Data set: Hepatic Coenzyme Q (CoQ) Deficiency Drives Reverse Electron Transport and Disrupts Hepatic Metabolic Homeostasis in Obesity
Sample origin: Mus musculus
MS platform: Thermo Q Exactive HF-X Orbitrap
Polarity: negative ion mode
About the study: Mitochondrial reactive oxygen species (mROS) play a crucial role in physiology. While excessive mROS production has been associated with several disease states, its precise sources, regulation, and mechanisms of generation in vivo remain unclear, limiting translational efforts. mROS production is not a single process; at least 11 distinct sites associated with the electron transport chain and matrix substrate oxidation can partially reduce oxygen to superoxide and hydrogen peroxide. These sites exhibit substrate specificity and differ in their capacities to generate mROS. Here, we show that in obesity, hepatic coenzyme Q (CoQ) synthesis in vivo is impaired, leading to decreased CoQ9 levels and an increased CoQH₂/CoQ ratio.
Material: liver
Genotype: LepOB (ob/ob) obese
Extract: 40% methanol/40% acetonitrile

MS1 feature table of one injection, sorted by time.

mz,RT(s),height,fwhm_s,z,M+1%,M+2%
294.976,476,2.2e4,9,-,-,-
320.092,477,1.5e5,9,1,13,-
215.033,477,6.4e4,6,-,-,-
250.031,477,5.9e4,9,-,-,-
182.922,477,2.8e4,14,-,-,-
283.041,477,2.4e4,6,-,-,-
261.979,477,2.4e4,8,-,-,-
262.955,477,1.7e4,24,-,-,-
103.004,478,1.4e5,5,-,-,-
85.029,478,9.5e4,28,-,-,-
168.028,478,7.5e4,9,-,-,-
228.049,478,3.1e4,8,-,-,-
273.992,478,2.0e4,5,-,-,-
256.091,479,7.4e4,9,-,-,-
102.056,479,2.5e4,12,-,-,-
236.063,479,2.2e4,8,-,-,-
244.906,479,1.6e4,23,-,-,-
145.014,479,1.5e4,26,-,-,-
162.960,481,1.4e5,45,-,-,-
286.974,481,1.1e5,44,-,-,-
304.918,481,5.6e4,26,-,-,-
196.070,481,5.6e4,9,-,-,-
267.072,481,4.6e4,8,-,-,-
376.907,481,4.4e4,25,-,-,-
254.961,481,2.8e4,62,-,-,-
213.049,481,2.6e4,12,-,-,-
458.910,481,2.5e4,24,-,-,-
278.073,481,2.3e4,8,-,-,-
302.035,481,1.9e4,9,-,-,-
302.948,481,1.6e4,23,-,-,-
270.942,482,1.6e5,44,-,-,-
173.958,482,1.1e5,52,-,-,-
310.935,482,8.8e4,41,-,-,-
294.904,482,5.0e4,41,-,-,-
113.036,482,3.8e4,11,-,-,-
153.028,482,3.0e4,11,-,-,-
114.020,482,2.1e4,13,-,-,-
476.854,482,1.6e4,15,-,-,-
103.040,484,6.3e4,91,-,-,-
135.093,484,2.7e4,79,-,-,-
182.922,484,2.6e4,8,-,-,-
572.080,484,2.0e4,7,-,-,-
103.004,485,1.8e5,9,-,-,-
228.932,485,1.2e5,42,-,-,-
188.939,485,1.1e5,45,-,-,-
181.917,485,4.3e4,27,-,-,-
286.916,485,2.1e4,24,-,-,-
246.981,486,1.9e5,45,-,-,-
280.957,486,8.1e4,42,-,-,-
264.925,486,4.2e4,42,-,-,-
334.896,486,2.7e4,26,-,-,-
134.973,486,2.7e4,44,-,-,-
216.924,486,2.4e4,24,-,-,-
410.882,486,1.9e4,26,-,-,-
174.041,487,6.2e4,8,-,-,-
434.948,487,2.8e4,24,-,-,-
444.963,487,2.6e4,21,-,-,-
146.966,487,2.1e4,18,-,-,-
474.941,487,1.9e4,13,-,-,-
784.152,489,1.6e5,6,1,30,-
391.571,489,8.7e4,6,2,27,-
134.047,489,3.0e4,9,-,-,-
486.973,489,1.9e4,21,-,-,-
324.094,490,1.6e5,9,1,13,-
94.030,490,1.2e5,8,-,-,-
468.924,490,2.4e4,41,-,-,-
232.925,491,1.1e5,43,-,-,-
240.964,491,8.4e4,43,-,-,-
90.971,491,8.3e4,59,-,-,-
346.929,491,7.3e4,26,-,-,-
142.996,491,6.2e4,46,-,-,-
386.921,491,5.1e4,23,-,-,-
144.976,491,4.3e4,15,-,-,-
198.954,491,4.0e4,47,-,-,-
370.890,491,3.5e4,29,-,-,-
452.893,491,3.0e4,28,-,-,-
116.035,491,2.6e4,9,-,-,-
410.987,491,2.5e4,37,-,-,-
352.856,491,2.2e4,9,-,-,-
510.934,491,1.9e4,23,-,-,-
134.895,491,1.7e4,15,-,-,-
99.926,493,8.5e4,34,-,-,-
421.002,493,2.5e4,21,-,-,-
292.891,493,1.8e4,47,-,-,-
212.835,493,1.8e4,44,-,-,-
422.915,493,1.6e4,10,-,-,-
307.115,494,5.1e4,6,-,-,-
208.935,494,1.9e4,42,-,-,-
174.962,494,1.8e4,49,-,-,-
343.125,495,1.0e5,6,-,-,-
417.571,495,3.7e4,6,-,-,-
141.048,495,3.6e4,8,-,-,-
372.027,495,3.5e4,6,-,-,-
431.981,495,3.2e4,6,-,-,-
255.880,495,3.1e4,10,-,-,-
395.988,495,3.0e4,7,-,-,-
208.020,495,2.7e4,6,-,-,-
349.978,495,2.5e4,6,-,-,-
221.082,495,1.9e4,8,-,-,-
197.093,495,1.8e4,23,-,-,-
125.900,496,1.5e5,102,-,-,-
290.023,496,1.4e5,9,-,-,-
99.926,496,1.3e5,8,-,-,-
147.043,496,9.8e4,6,-,-,-
332.034,496,8.6e4,7,-,-,-
273.992,496,6.8e4,6,-,-,-
366.010,496,6.3e4,7,-,-,-
399.037,496,5.4e4,6,-,-,-
435.031,496,5.4e4,5,-,-,-
231.023,496,4.8e4,6,-,-,-
240.871,496,3.7e4,14,-,-,-
465.009,496,3.3e4,6,-,-,-
389.971,496,2.5e4,7,-,-,-
266.005,496,2.2e4,6,-,-,-
234.872,496,1.9e4,9,-,-,-
187.061,496,1.7e4,22,-,-,-
121.030,498,1.9e5,377,1,8,-
243.944,498,1.8e5,5,-,-,-
326.017,498,1.4e5,6,-,-,-
353.028,498,1.3e5,6,-,-,-
221.983,498,8.9e4,5,-,-,-
245.942,498,7.8e4,5,-,-,-
320.011,498,7.6e4,5,-,-,-
284.006,498,7.5e4,7,-,-,-
488.162,498,6.6e4,5,-,-,-
355.995,498,6.3e4,9,-,-,-
408.020,498,5.8e4,7,-,-,-
202.004,498,5.1e4,6,-,-,-
157.872,498,5.1e4,11,-,-,-
273.891,498,3.2e4,9,-,-,-
182.922,498,2.7e4,35,-,-,-
187.098,498,2.5e4,23,-,-,-
238.870,498,2.5e4,9,-,-,-
414.037,498,2.3e4,5,-,-,-
132.896,498,1.9e4,6,-,-,-
227.005,498,1.9e4,6,-,-,-
173.082,498,1.8e4,31,-,-,-
171.066,498,1.6e4,23,-,-,-
235.954,498,1.6e4,23,-,-,-
182.013,498,1.6e4,9,-,-,-
225.062,499,1.3e5,6,-,-,-
99.972,499,1.2e5,42,-,-,-
119.035,499,9.5e4,30,-,-,-
288.120,499,8.0e4,8,-,-,-
178.815,499,5.7e4,10,-,-,-
686.101,499,4.8e4,5,-,-,-
313.985,499,4.7e4,9,-,-,-
140.986,499,4.6e4,66,-,-,-
237.871,499,2.3e4,7,-,-,-
197.994,499,2.1e4,28,-,-,-
448.013,499,2.1e4,6,-,-,-
177.041,499,1.7e4,6,-,-,-
177.903,499,1.6e4,13,-,-,-
283.029,499,1.6e4,22,-,-,-
96.970,499,1.5e4,17,-,-,-
76.970,500,1.9e5,14,-,-,-
101.061,501,1.8e5,47,-,-,-
335.075,501,8.0e4,5,-,-,-
221.067,501,2.0e4,14,-,-,-
341.109,503,7.1e4,11,-,-,-
141.047,503,5.3e4,20,-,-,-
263.013,503,4.9e4,41,-,-,-
116.973,503,2.9e4,35,-,-,-
410.987,503,2.8e4,20,-,-,-
217.061,503,2.3e4,26,-,-,-
146.908,503,2.0e4,18,-,-,-
198.897,503,1.8e4,28,-,-,-
131.072,503,1.5e4,27,-,-,-
232.911,504,1.5e5,6,-,-,-
230.982,504,1.1e5,8,-,-,-
154.996,504,1.1e5,8,-,-,-
72.993,504,1.0e5,6,-,-,-
381.009,504,9.5e4,34,-,-,-
401.130,504,7.4e4,10,-,-,-
289.018,504,5.9e4,4,-,-,-
215.017,504,5.9e4,6,-,-,-
132.636,504,5.8e4,6,-,-,-
312.985,504,5.7e4,8,-,-,-
133.395,504,5.6e4,5,-,-,-
276.992,504,5.2e4,5,-,-,-
390.944,504,5.0e4,8,-,-,-
374.992,504,4.7e4,40,-,-,-
140.987,504,4.2e4,26,-,-,-
161.006,504,4.2e4,5,-,-,-
332.982,504,3.5e4,10,-,-,-
133.225,504,3.4e4,6,-,-,-
394.988,504,3.0e4,6,-,-,-
122.022,504,2.6e4,19,-,-,-
136.986,504,2.6e4,8,-,-,-
321.843,504,2.6e4,6,-,-,-
319.845,504,2.5e4,6,-,-,-
414.985,504,2.2e4,38,-,-,-
260.960,504,1.9e4,10,-,-,-
178.985,504,1.9e4,37,-,-,-
134.895,504,1.9e4,16,-,-,-
130.087,504,1.8e4,12,-,-,-
215.937,505,1.4e5,9,-,-,-
286.974,505,1.1e5,32,-,-,-
103.957,505,9.9e4,6,-,-,-
388.948,505,6.3e4,9,-,-,-
370.890,505,4.3e4,14,-,-,-
252.970,505,3.4e4,56,-,-,-
194.936,505,3.4e4,6,-,-,-
319.002,505,3.3e4,5,-,-,-
276.874,505,3.2e4,13,-,-,-
157.087,505,2.8e4,44,-,-,-
526.966,505,2.7e4,19,-,-,-
438.946,505,2.1e4,28,-,-,-
410.882,505,2.0e4,15,-,-,-
253.217,505,2.0e4,21,-,-,-
223.020,506,1.9e5,84,1,11,-
132.986,506,1.9e5,9,-,-,-
256.996,506,1.8e5,41,1,9,-
338.999,506,1.1e5,39,1,14,-
132.930,506,1.0e5,8,-,-,-
280.957,506,8.3e4,38,-,-,-
346.929,506,8.1e4,18,-,-,-
133.098,506,7.8e4,9,-,-,-
310.935,506,7.7e4,15,-,-,-
228.932,506,7.7e4,16,-,-,-
362.960,506,7.1e4,32,-,-,-
352.946,506,6.7e4,17,-,-,-
404.970,506,6.0e4,32,-,-,-
294.904,506,4.9e4,15,-,-,-
345.016,506,4.9e4,15,-,-,-
486.973,506,4.5e4,13,-,-,-
133.071,506,4.4e4,6,-,-,-
428.932,506,4.4e4,32,-,-,-
368.977,506,4.2e4,21,-,-,-
216.924,506,3.5e4,10,-,-,-
463.012,506,3.3e4,21,-,-,-
218.999,506,3.2e4,50,-,-,-
468.924,506,3.2e4,13,-,-,-
214.985,506,3.1e4,19,-,-,-
510.935,506,2.5e4,13,-,-,-
216.945,506,2.0e4,52,-,-,-
206.950,506,2.0e4,13,-,-,-
163.908,506,1.6e4,76,-,-,-
196.902,508,4.0e4,16,-,-,-
386.921,508,3.8e4,22,-,-,-
220.945,508,2.4e4,15,-,-,-
334.896,508,2.1e4,9,-,-,-
387.026,508,2.1e4,18,-,-,-
270.942,509,1.3e5,31,-,-,-
322.967,509,1.1e5,38,-,-,-
328.984,509,7.3e4,32,-,-,-
305.023,509,6.8e4,16,-,-,-
444.963,509,4.8e4,14,-,-,-
254.991,509,4.3e4,6,-,-,-
452.893,509,3.4e4,15,-,-,-
392.938,509,3.1e4,13,-,-,-
376.907,509,3.0e4,22,-,-,-
274.879,509,2.5e4,32,-,-,-
434.949,509,2.5e4,15,-,-,-
133.043,510,5.3e4,13,-,-,-
421.002,510,4.9e4,34,-,-,-
144.976,510,2.9e4,31,-,-,-
333.059,510,2.0e4,6,-,-,-
290.971,510,1.5e4,28,-,-,-
145.014,510,1.5e4,22,-,-,-
262.955,510,1.5e4,17,-,-,-
504.918,510,1.5e4,11,-,-,-
88.040,511,5.3e4,4,-,-,-
141.108,511,2.3e4,46,-,-,-
304.061,513,1.5e5,43,1,10,-
351.057,513,8.4e4,5,-,-,-
181.917,513,3.2e4,8,-,-,-
140.925,513,3.0e4,24,-,-,-
182.044,513,2.8e4,5,-,-,-
355.088,513,2.4e4,13,-,-,-
236.015,514,1.5e5,9,-,-,-
232.979,514,8.3e4,39,-,-,-
229.998,514,5.9e4,9,-,-,-
373.039,514,4.9e4,5,-,-,-
214.034,514,4.6e4,11,-,-,-
276.008,514,3.5e4,9,-,-,-
394.005,514,3.0e4,8,-,-,-
203.023,514,2.6e4,64,-,-,-
358.011,514,2.4e4,7,-,-,-
157.916,514,2.4e4,9,-,-,-
114.020,514,2.3e4,9,-,-,-
135.929,514,2.0e4,28,-,-,-
254.811,514,1.9e4,13,-,-,-
116.072,514,1.7e4,11,-,-,-
141.110,514,1.6e4,8,-,-,-
361.987,514,1.5e4,9,-,-,-
247.971,515,1.8e5,11,-,-,-
154.012,515,1.1e5,9,-,-,-
248.969,515,4.5e4,9,-,-,-
312.002,515,4.1e4,9,-,-,-
318.019,515,3.3e4,9,-,-,-
163.978,515,1.5e4,8,-,-,-
236.759,517,7.5e4,14,-,-,-
249.967,517,7.0e4,11,-,-,-
341.980,517,2.0e4,8,-,-,-
238.757,517,1.9e4,18,-,-,-
329.974,517,1.8e4,10,-,-,-
256.809,517,1.6e4,14,-,-,-
138.860,518,8.5e4,18,-,-,-
160.908,518,8.3e4,32,-,-,-
116.900,518,3.0e4,29,-,-,-
212.800,518,2.3e4,15,-,-,-
216.946,518,1.7e4,41,-,-,-
141.078,518,1.6e4,23,-,-,-
351.994,518,1.5e4,11,-,-,-
110.985,521,6.6e4,7,-,-,-
159.887,523,2.0e4,21,-,-,-
181.917,524,3.4e4,16,-,-,-
439.107,525,3.5e4,8,-,-,-
196.075,525,2.2e4,7,-,-,-
404.058,530,1.0e5,6,-,-,-
580.047,530,4.4e4,6,-,-,-
258.038,530,3.0e4,7,-,-,-
808.121,530,2.9e4,6,-,-,-
428.059,534,1.8e5,7,-,-,-
368.038,534,7.5e4,7,-,-,-
134.047,534,7.4e4,9,-,-,-
510.062,534,5.4e4,7,-,-,-
532.044,534,4.9e4,4,-,-,-
307.115,534,4.1e4,10,-,-,-
504.045,534,4.0e4,4,-,-,-
347.053,534,4.0e4,7,-,-,-
450.041,534,3.7e4,7,-,-,-
203.068,534,2.6e4,7,-,-,-
444.024,534,1.6e4,6,-,-,-
134.866,535,8.8e4,36,-,-,-
343.070,535,4.4e4,13,-,-,-
196.905,535,1.7e4,21,-,-,-
517.056,538,6.3e4,6,-,-,-
154.062,538,3.4e4,6,-,-,-
273.883,538,2.6e4,13,-,-,-
146.966,538,2.0e4,16,-,-,-
78.959,540,1.8e5,9,-,-,-
272.883,540,1.4e5,17,-,-,-
118.942,540,9.8e4,7,-,-,-
98.956,540,8.2e4,6,-,-,-
192.989,540,6.7e4,7,-,-,-
268.974,540,5.8e4,6,-,-,-
335.013,540,5.6e4,7,-,-,-
274.992,540,5.2e4,7,-,-,-
356.995,540,5.0e4,7,-,-,-
290.956,540,4.9e4,4,-,-,-
276.931,540,4.3e4,7,-,-,-
328.996,540,4.1e4,6,-,-,-
350.978,540,4.1e4,7,-,-,-
194.928,540,3.6e4,6,-,-,-
254.950,540,3.4e4,6,-,-,-
282.948,540,3.0e4,7,-,-,-
343.020,540,2.8e4,4,-,-,-
432.981,540,2.7e4,7,-,-,-
178.963,540,2.5e4,6,-,-,-
235.954,540,2.4e4,17,-,-,-
240.938,540,1.9e4,6,-,-,-
304.115,540,1.9e4,6,-,-,-
296.974,540,1.7e4,6,-,-,-
350.861,540,1.7e4,14,-,-,-
313.931,540,1.5e4,16,-,-,-
90.971,541,1.1e5,66,-,-,-
200.945,541,9.2e4,7,-,-,-
96.970,543,1.1e5,10,-,-,-
165.020,543,1.1e5,8,-,-,-
168.991,543,6.4e4,8,-,-,-
253.086,544,1.6e4,6,-,-,-
99.926,545,1.9e5,34,-,-,-
684.085,545,1.8e5,6,1,24,-
562.036,545,1.1e5,6,-,-,-
145.051,545,8.9e4,9,-,-,-
406.934,545,6.5e4,6,-,-,-
760.072,545,6.1e4,6,-,-,-
724.078,545,5.9e4,6,-,-,-
758.092,545,4.4e4,6,-,-,-
248.984,545,3.8e4,10,-,-,-
784.098,545,3.3e4,6,-,-,-
175.061,545,2.4e4,9,-,-,-
159.066,545,2.1e4,31,-,-,-
173.046,545,1.8e4,13,-,-,-
308.099,545,1.6e4,6,-,-,-
485.995,545,1.5e4,14,-,-,-
100.968,547,1.6e5,10,-,-,-
158.993,547,1.5e5,11,-,-,-
298.933,547,1.5e5,9,-,-,-
276.875,547,1.5e5,7,-,-,-
189.052,547,1.5e5,6,-,-,-
317.922,547,1.5e5,9,1,18,41
374.860,547,1.4e5,9,1,25,-
258.918,547,1.3e5,7,-,-,-
158.939,547,1.3e5,7,-,-,-
298.879,547,1.3e5,7,-,-,-
242.904,547,1.0e5,7,-,-,-
260.914,547,9.3e4,7,-,-,-
296.883,547,9.0e4,10,-,-,-
156.997,547,8.5e4,18,-,-,-
380.848,547,8.3e4,7,1,30,38
78.966,547,8.0e4,11,-,-,-
256.922,547,7.1e4,9,-,-,-
300.874,547,6.7e4,6,-,-,-
182.938,547,5.2e4,7,-,-,-
254.927,547,5.1e4,9,-,-,-
200.893,547,5.0e4,7,-,-,-
290.903,547,4.9e4,7,-,-,-
